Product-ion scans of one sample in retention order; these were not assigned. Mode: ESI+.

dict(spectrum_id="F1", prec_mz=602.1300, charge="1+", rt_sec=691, mz=[129.086, 226.275, 231.112, 266.132, 425.952, 486.060, 489.840, 502.052, 525.047, 526.053, 541.082, 542.046, 557.072, 570.014, 573.107], intensity=[46, 41, 50, 47, 49, 196, 53, 53, 222, 419, 121, 402, 999, 190, 76])

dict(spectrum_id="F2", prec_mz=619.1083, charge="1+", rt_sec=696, mz=[261.039, 301.719, 311.055, 471.067, 480.699, 484.043, 488.035, 499.068, 512.038, 527.062, 555.058, 587.087], intensity=[328, 40, 32, 54, 51, 154, 218, 204, 87, 999, 431, 309])

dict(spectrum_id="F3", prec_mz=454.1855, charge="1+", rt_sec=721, mz=[290.099, 372.073, 454.184], intensity=[176, 39, 999])

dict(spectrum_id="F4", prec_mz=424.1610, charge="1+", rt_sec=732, mz=[113.023, 131.034, 247.060, 261.039, 315.050, 347.076], intensity=[125, 249, 623, 497, 999, 261])

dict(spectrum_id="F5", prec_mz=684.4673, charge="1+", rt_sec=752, mz=[86.097, 157.133, 181.134, 185.129, 209.129, 268.167, 294.218, 311.330, 322.213, 381.250, 393.250, 459.357, 589.369, 607.379], intensity=[510, 43, 839, 81, 999, 62, 45, 37, 846, 83, 423, 39, 502, 69])

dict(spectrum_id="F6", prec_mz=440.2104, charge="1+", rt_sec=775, mz=[191.123, 219.987, 276.121, 276.825, 404.418, 410.196, 423.179, 440.207], intensity=[19, 22, 142, 21, 24, 110, 75, 999])

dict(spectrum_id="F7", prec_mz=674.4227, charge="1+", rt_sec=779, mz=[126.025, 127.032, 185.098, 186.106, 230.096, 630.429, 674.421], intensity=[69, 66, 999, 113, 109, 108, 124])

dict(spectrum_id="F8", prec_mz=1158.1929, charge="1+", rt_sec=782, mz=[510.060, 511.064, 535.066, 539.064, 553.077, 571.087], intensity=[33, 86, 369, 159, 254, 999])

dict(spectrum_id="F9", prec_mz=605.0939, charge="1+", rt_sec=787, mz=[153.950, 175.039, 213.129, 214.260, 236.816, 247.025, 267.984, 271.060, 299.054, 307.715, 327.050, 353.029, 356.878, 523.030, 541.039, 555.054], intensity=[40, 44, 38, 39, 42, 159, 39, 234, 345, 39, 434, 76, 43, 999, 56, 65])

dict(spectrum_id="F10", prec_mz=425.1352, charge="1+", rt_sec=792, mz=[90.977, 101.119, 121.092, 220.935, 249.799, 260.838, 288.921, 303.027, 348.031, 385.779, 425.135], intensity=[155, 18, 19, 118, 22, 21, 77, 19, 21, 24, 999])

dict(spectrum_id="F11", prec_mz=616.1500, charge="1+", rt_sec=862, mz=[485.052, 496.042, 511.065, 541.042, 556.063, 571.087], intensity=[168, 36, 93, 104, 431, 999])

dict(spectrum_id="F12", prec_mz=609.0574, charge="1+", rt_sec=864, mz=[75.979, 457.461, 511.066, 518.024, 533.051, 577.039, 609.059], intensity=[54, 54, 241, 97, 446, 191, 999])

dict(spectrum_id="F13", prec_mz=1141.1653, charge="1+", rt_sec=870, mz=[484.079, 485.051, 496.043, 497.050, 511.066, 513.045, 516.069, 525.045, 528.069, 539.060, 541.040, 556.064, 571.088], intensity=[31, 118, 49, 33, 81, 40, 39, 33, 55, 33, 90, 339, 999])

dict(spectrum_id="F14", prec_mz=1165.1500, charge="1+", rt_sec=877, mz=[145.878, 157.076, 176.113, 593.071, 594.073, 595.074, 714.446], intensity=[44, 62, 43, 535, 999, 523, 65])

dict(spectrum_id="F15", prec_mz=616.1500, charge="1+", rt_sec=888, mz=[485.051, 496.040, 511.067, 513.047, 556.065, 571.088], intensity=[112, 38, 92, 32, 357, 999])

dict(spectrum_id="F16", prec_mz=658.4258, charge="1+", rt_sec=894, mz=[76.086, 127.032, 185.098, 186.106, 230.096, 346.086, 506.022, 531.816, 546.017, 560.398, 563.393, 564.646, 578.413, 614.436, 622.408], intensity=[38, 430, 315, 752, 999, 57, 43, 48, 45, 85, 60, 44, 523, 156, 64])

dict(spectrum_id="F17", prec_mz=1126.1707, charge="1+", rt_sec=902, mz=[234.102, 483.069, 493.059, 511.066, 521.051, 539.061, 553.075, 571.084, 662.890, 854.725], intensity=[30, 104, 51, 149, 35, 999, 41, 137, 37, 35])

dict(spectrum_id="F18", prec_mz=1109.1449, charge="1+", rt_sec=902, mz=[258.204, 407.397, 511.064, 539.061, 554.049, 569.071, 605.586, 714.146, 723.922], intensity=[49, 54, 175, 634, 985, 999, 57, 53, 55])

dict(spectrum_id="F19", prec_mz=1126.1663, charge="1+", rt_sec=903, mz=[483.072, 493.053, 511.063, 538.983, 539.061, 571.086], intensity=[34, 51, 207, 45, 999, 169])

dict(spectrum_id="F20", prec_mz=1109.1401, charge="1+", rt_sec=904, mz=[447.668, 511.066, 513.061, 539.060, 542.510, 554.050, 569.071, 779.832, 1091.116], intensity=[34, 63, 41, 618, 35, 882, 999, 47, 38])

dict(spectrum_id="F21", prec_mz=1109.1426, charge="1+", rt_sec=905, mz=[230.806, 247.173, 470.064, 473.425, 511.065, 539.059, 554.047, 569.072, 819.138, 878.877, 1064.442], intensity=[40, 48, 66, 44, 166, 652, 905, 999, 46, 44, 48])

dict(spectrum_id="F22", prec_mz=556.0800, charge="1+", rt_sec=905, mz=[455.077, 465.058, 483.071, 493.054, 495.070, 511.066, 525.041, 528.062, 539.061], intensity=[109, 147, 157, 101, 43, 315, 31, 31, 999])

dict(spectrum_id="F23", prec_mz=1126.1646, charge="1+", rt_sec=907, mz=[148.186, 483.073, 489.390, 493.052, 511.064, 539.060, 571.088, 733.234, 1098.045], intensity=[41, 52, 39, 38, 185, 999, 139, 40, 37])

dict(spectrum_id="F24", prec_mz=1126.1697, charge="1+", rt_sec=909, mz=[194.927, 483.067, 493.064, 511.066, 534.763, 539.060, 571.087, 625.275, 734.420], intensity=[35, 49, 40, 162, 34, 999, 108, 35, 40])

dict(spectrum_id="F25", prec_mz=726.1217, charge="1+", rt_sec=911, mz=[164.008, 652.086, 680.082, 694.100, 726.124], intensity=[25, 102, 210, 41, 999])

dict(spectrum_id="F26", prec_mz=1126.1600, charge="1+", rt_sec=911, mz=[225.149, 270.021, 404.691, 465.063, 483.070, 511.066, 539.060, 571.088], intensity=[48, 55, 53, 81, 85, 198, 999, 201])

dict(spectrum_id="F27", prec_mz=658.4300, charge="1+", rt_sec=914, mz=[127.033, 185.098, 186.106, 230.096, 407.653, 546.690, 560.406, 578.416], intensity=[390, 279, 580, 999, 60, 60, 79, 460])

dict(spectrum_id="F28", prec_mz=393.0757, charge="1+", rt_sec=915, mz=[329.033, 347.044, 365.055], intensity=[111, 999, 323])

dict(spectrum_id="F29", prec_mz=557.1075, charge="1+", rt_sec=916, mz=[149.859, 243.066, 257.080, 286.084, 456.083, 466.067, 484.075, 494.059, 508.081, 511.066, 512.066, 514.051, 524.074, 525.080, 529.069, 539.103, 540.065, 540.143, 542.048, 557.109], intensity=[11, 62, 25, 61, 50, 21, 54, 22, 44, 106, 89, 13, 21, 24, 26, 77, 340, 19, 101, 999])

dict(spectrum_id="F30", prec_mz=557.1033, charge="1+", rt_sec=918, mz=[165.120, 243.066, 257.080, 286.083, 348.954, 456.078, 466.064, 484.074, 494.058, 511.065, 512.071, 525.064, 539.100, 540.064, 542.047, 557.111], intensity=[24, 98, 24, 90, 26, 42, 31, 101, 53, 205, 194, 25, 89, 483, 199, 999])

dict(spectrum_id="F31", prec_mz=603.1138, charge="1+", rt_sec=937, mz=[445.014, 497.049, 499.029, 503.023, 511.064, 516.032, 531.056, 541.036, 549.067, 556.063, 571.087, 603.112], intensity=[50, 67, 96, 87, 52, 77, 459, 60, 480, 308, 999, 58])

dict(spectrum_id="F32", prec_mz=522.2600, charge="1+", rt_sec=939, mz=[111.916, 124.938, 142.948, 155.012, 167.980, 185.990, 282.882, 337.275, 461.201, 490.922, 522.258], intensity=[26, 245, 37, 24, 475, 195, 26, 96, 255, 31, 999])

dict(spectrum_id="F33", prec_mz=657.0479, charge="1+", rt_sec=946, mz=[165.070, 166.097, 261.039, 279.026, 289.823, 297.870, 304.213, 306.012, 310.008, 315.051, 335.150, 337.032, 338.040, 338.355, 539.059, 585.063, 657.043], intensity=[50, 47, 536, 622, 58, 56, 54, 184, 93, 86, 49, 999, 338, 58, 96, 62, 420])

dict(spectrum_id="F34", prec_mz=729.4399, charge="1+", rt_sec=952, mz=[90.932, 121.026, 349.115, 431.216, 527.251, 543.244, 559.275, 622.806, 729.441], intensity=[24, 27, 38, 136, 54, 42, 423, 30, 999])

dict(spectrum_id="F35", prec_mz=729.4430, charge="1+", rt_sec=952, mz=[84.990, 123.072, 166.822, 254.110, 274.278, 431.214, 543.250, 559.275, 697.423, 722.088, 729.441], intensity=[22, 22, 22, 24, 23, 113, 64, 255, 39, 30, 999])

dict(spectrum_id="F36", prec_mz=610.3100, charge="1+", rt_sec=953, mz=[86.097, 95.086, 109.101, 146.982, 337.273, 359.257, 483.249, 542.323], intensity=[311, 47, 33, 952, 241, 97, 841, 999])

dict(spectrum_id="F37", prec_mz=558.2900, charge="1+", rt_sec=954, mz=[86.097, 151.152, 162.956, 411.299, 499.224, 551.264, 558.292], intensity=[574, 53, 728, 53, 999, 57, 374])

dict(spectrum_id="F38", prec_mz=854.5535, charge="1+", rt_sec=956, mz=[81.070, 86.097, 146.982, 228.904, 337.274, 359.257, 483.249, 542.321], intensity=[45, 242, 892, 31, 286, 33, 707, 999])

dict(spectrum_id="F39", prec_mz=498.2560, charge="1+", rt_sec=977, mz=[124.938, 167.980, 184.073, 186.079, 313.274, 437.204, 498.256], intensity=[112, 383, 101, 35, 32, 999, 529])

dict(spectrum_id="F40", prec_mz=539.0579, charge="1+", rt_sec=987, mz=[129.079, 153.892, 203.034, 241.052, 255.949, 427.081, 439.083, 455.078, 465.061, 467.076, 483.072, 493.057, 495.073, 496.079, 511.065, 524.068, 539.057], intensity=[26, 24, 26, 35, 27, 48, 52, 280, 324, 30, 307, 249, 44, 146, 551, 35, 999])

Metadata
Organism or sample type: Fusarium culmorum
Mass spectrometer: Q-Exactive
Study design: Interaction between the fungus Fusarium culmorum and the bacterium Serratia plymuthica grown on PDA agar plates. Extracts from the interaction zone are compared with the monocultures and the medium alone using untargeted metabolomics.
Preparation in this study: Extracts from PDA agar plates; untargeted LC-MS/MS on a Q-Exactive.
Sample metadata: medium: PDA agar; treatment: monoculture
Data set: Fusarium - Serratia Interaction
